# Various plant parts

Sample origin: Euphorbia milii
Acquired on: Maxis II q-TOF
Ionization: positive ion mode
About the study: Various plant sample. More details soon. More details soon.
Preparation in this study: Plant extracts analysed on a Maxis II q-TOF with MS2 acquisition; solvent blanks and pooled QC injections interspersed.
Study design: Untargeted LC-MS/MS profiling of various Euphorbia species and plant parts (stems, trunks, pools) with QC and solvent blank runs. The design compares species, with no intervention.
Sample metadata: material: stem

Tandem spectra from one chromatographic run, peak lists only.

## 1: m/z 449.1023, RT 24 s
[85.027:1]
[89.061:1]
[115.038:2]
[127.038:1]
[133.048:4]
[133.084:1]
[139.075:1]
[140.069:3]
[145.050:1]
[158.117:3]
[163.072:1]
[170.163:1]
[171.136:3]
[171.168:1]
[180.082:1]
[180.099:1]
[182.079:3]
[189.145:1]
[189.180:1]
[193.048:1]
[205.084:1]
[206.081:1]
[207.061:1]
[209.121:1]
[227.126:1]
[235.133:1]
[271.155:1]
[291.180:12]
[292.183:3]
[302.122:13]
[302.168:1]
[303.121:1]
[305.194:1]
[369.114:1]
[447.149:1]
[449.105:100]

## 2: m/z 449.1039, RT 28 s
[140.070:2]
[158.117:36]
[159.120:4]
[196.073:3]
[289.201:33]
[290.203:42]
[291.179:40]
[292.191:10]
[302.122:8]
[405.158:3]
[449.105:100]

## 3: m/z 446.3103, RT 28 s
[158.116:12]
[185.080:7]
[289.201:100]
[290.203:22]
[291.179:15]

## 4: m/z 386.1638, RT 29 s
[85.030:4]
[87.045:4]
[89.061:8]
[115.038:5]
[127.039:7]
[129.054:29]
[133.049:13]
[133.086:16]
[145.048:9]
[163.059:6]
[177.111:9]
[187.060:7]
[189.075:30]
[205.069:26]
[207.085:100]
[208.088:10]
[295.100:4]
[371.226:37]

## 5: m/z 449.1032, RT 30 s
[133.050:1]
[140.070:3]
[158.116:7]
[182.080:2]
[196.072:1]
[289.200:8]
[290.203:11]
[291.179:21]
[292.184:4]
[302.121:10]
[405.158:2]
[449.104:100]

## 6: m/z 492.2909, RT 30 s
[155.142:8]
[158.117:100]
[159.120:9]
[215.162:11]
[233.173:16]
[335.206:5]

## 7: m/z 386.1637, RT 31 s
[85.030:5]
[87.046:6]
[89.061:11]
[97.029:4]
[115.039:11]
[127.039:6]
[129.054:26]
[133.049:24]
[133.086:18]
[145.049:16]
[163.059:10]
[169.049:5]
[177.112:13]
[187.058:8]
[189.075:29]
[205.070:26]
[207.085:100]
[208.089:10]
[295.101:6]
[371.227:45]
[372.228:4]

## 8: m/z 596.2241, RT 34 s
[148.077:100]
[149.079:9]
[431.145:4]
[596.227:47]

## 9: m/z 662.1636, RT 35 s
[134.059:12]
[148.076:99]
[149.078:12]
[150.054:7]
[269.091:4]
[283.107:100]
[284.109:20]
[420.155:69]
[421.156:18]
[445.161:46]
[446.163:10]
[582.208:54]
[583.211:20]

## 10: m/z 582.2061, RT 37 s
[134.060:15]
[148.075:100]
[149.079:11]
[283.107:67]
[284.109:13]
[420.154:24]
[421.157:4]
[445.160:45]
[446.162:13]
[582.208:18]

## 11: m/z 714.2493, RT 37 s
[134.060:8]
[269.091:100]
[270.093:16]
[406.140:9]
[431.144:14]
[577.204:6]

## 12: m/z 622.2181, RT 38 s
[133.086:6]
[148.075:100]
[149.079:11]
[622.221:20]

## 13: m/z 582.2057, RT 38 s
[134.059:32]
[148.075:100]
[149.078:9]
[150.055:4]
[269.090:8]
[283.107:78]
[284.109:12]
[420.153:27]
[421.158:7]
[431.144:8]
[445.160:56]
[446.161:11]
[449.155:6]
[582.207:26]

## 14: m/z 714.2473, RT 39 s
[134.060:8]
[269.091:100]
[270.093:16]
[406.139:8]
[431.146:11]
[577.203:6]

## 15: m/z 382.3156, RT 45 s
[156.138:19]
[183.149:100]
[184.152:12]

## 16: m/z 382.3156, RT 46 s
[156.138:18]
[183.149:100]
[184.152:11]

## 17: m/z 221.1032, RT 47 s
[88.984:7]
[99.047:10]
[106.974:6]
[107.978:10]
[118.042:8]
[125.128:3]
[135.140:8]
[137.088:7]
[140.142:3]
[145.043:9]
[150.000:8]
[161.097:7]
[161.133:7]
[166.083:8]
[172.033:8]
[177.128:8]
[178.140:7]
[178.987:7]
[180.101:9]
[185.053:8]
[194.079:8]
[199.124:10]
[203.065:6]
[203.116:6]
[203.178:6]
[204.121:10]
[221.106:100]

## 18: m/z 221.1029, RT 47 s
[96.975:3]
[105.073:10]
[108.029:9]
[131.986:6]
[140.071:6]
[146.106:6]
[160.926:19]
[160.965:12]
[162.096:6]
[163.117:6]
[167.081:7]
[167.145:4]
[175.115:5]
[178.121:8]
[178.969:16]
[179.103:15]
[181.084:8]
[185.121:8]
[185.154:6]
[190.013:3]
[192.998:5]
[203.122:11]
[204.134:11]
[221.104:100]

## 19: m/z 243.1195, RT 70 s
[72.084:9]
[85.064:5]
[85.943:5]
[105.067:4]
[109.102:8]
[113.060:100]
[114.064:5]
[125.057:4]
[137.132:5]
[153.054:10]
[153.082:10]
[156.135:15]
[183.149:38]
[191.141:5]
[209.153:13]
[225.158:6]
[226.113:4]
[227.163:10]
[227.198:8]

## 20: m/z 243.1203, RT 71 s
[72.083:9]
[99.079:8]
[109.102:5]
[113.059:100]
[114.061:12]
[134.063:6]
[141.099:5]
[147.134:7]
[149.096:7]
[151.139:9]
[153.055:25]
[153.059:18]
[156.138:19]
[159.100:5]
[163.112:7]
[173.132:7]
[176.063:7]
[176.990:7]
[183.039:4]
[183.148:52]
[183.176:7]
[191.136:8]
[207.150:5]
[219.995:5]
[220.995:6]
[224.925:6]
[225.122:6]
[225.143:7]
[225.185:5]
[227.149:4]
[227.170:7]
[227.198:13]

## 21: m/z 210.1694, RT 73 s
[72.084:18]
[82.063:15]
[83.078:15]
[84.084:14]
[85.103:10]
[95.893:7]
[96.080:6]
[99.046:16]
[100.102:26]
[105.034:9]
[110.096:16]
[111.079:7]
[126.982:11]
[131.983:7]
[134.063:9]
[138.128:63]
[138.172:11]
[139.130:24]
[146.180:9]
[149.058:100]
[150.939:20]
[151.075:12]
[151.144:8]
[152.003:10]
[165.136:45]
[166.126:8]
[168.076:46]
[168.947:50]
[175.094:10]
[175.146:8]
[184.168:43]
[186.953:14]
[193.081:9]
[193.186:13]
[194.145:14]
[195.136:7]

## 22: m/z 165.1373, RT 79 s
[82.069:20]
[83.060:9]
[83.076:16]
[84.079:4]
[84.962:4]
[110.099:10]
[123.042:7]
[124.087:79]
[125.069:15]
[138.128:100]
[139.131:13]
[165.135:12]

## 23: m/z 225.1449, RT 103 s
[99.081:9]
[123.079:7]
[127.076:3]
[149.129:4]
[149.958:4]
[159.959:6]
[160.989:9]
[163.089:8]
[167.137:7]
[180.047:7]
[180.071:7]
[180.173:6]
[190.167:6]
[207.061:4]
[207.110:8]
[207.141:7]
[225.145:100]

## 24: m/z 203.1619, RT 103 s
[71.087:48]
[73.029:13]
[73.048:12]
[91.040:100]
[109.065:12]
[111.084:5]
[119.079:12]
[122.076:14]
[122.091:8]
[125.128:13]
[126.016:9]
[127.075:35]
[128.064:10]
[128.939:8]
[129.092:12]
[132.974:10]
[141.089:12]
[144.994:24]
[149.059:5]
[149.132:10]
[155.101:10]
[162.998:10]
[167.137:24]
[168.149:7]
[169.084:52]
[181.014:11]
[184.961:13]
[187.094:29]
[187.120:7]
[192.121:7]

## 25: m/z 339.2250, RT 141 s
[87.045:10]
[90.977:7]
[107.049:33]
[132.967:6]
[135.093:8]
[137.132:8]
[147.117:8]
[149.058:53]
[155.111:8]
[167.069:100]
[168.069:16]
[182.120:7]
[205.959:8]
[207.138:8]
[209.083:10]
[213.855:7]
[215.910:7]
[248.125:14]
[249.138:7]
[250.135:10]
[250.180:6]
[258.297:8]
[258.982:7]
[261.152:6]
[266.139:16]
[279.188:9]
[280.183:7]
[292.877:7]
[296.145:28]
[296.916:8]
[296.964:8]
[298.209:8]
[301.181:18]
[302.255:13]
[306.132:8]
[316.050:7]

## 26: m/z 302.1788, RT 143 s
[137.062:2]
[237.173:2]
[268.294:4]
[302.179:100]

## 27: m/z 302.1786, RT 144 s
[71.050:3]
[85.024:2]
[89.063:2]
[93.957:2]
[113.062:4]
[123.119:2]
[125.094:2]
[131.092:3]
[138.956:2]
[143.106:2]
[149.100:2]
[189.113:2]
[195.100:2]
[203.073:2]
[205.152:3]
[223.171:2]
[238.228:2]
[242.296:3]
[250.973:3]
[267.142:2]
[268.293:2]
[268.319:2]
[282.924:2]
[287.005:2]
[287.143:2]
[302.179:100]

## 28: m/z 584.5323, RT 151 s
[184.168:16]
[185.170:2]
[370.321:1]
[401.377:2]
[584.535:100]

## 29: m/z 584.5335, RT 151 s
[184.169:13]
[185.172:2]
[401.373:1]
[584.537:100]

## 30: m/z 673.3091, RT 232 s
[164.070:42]
[165.071:5]
[301.117:100]
[302.121:17]
[313.178:8]
[673.314:24]
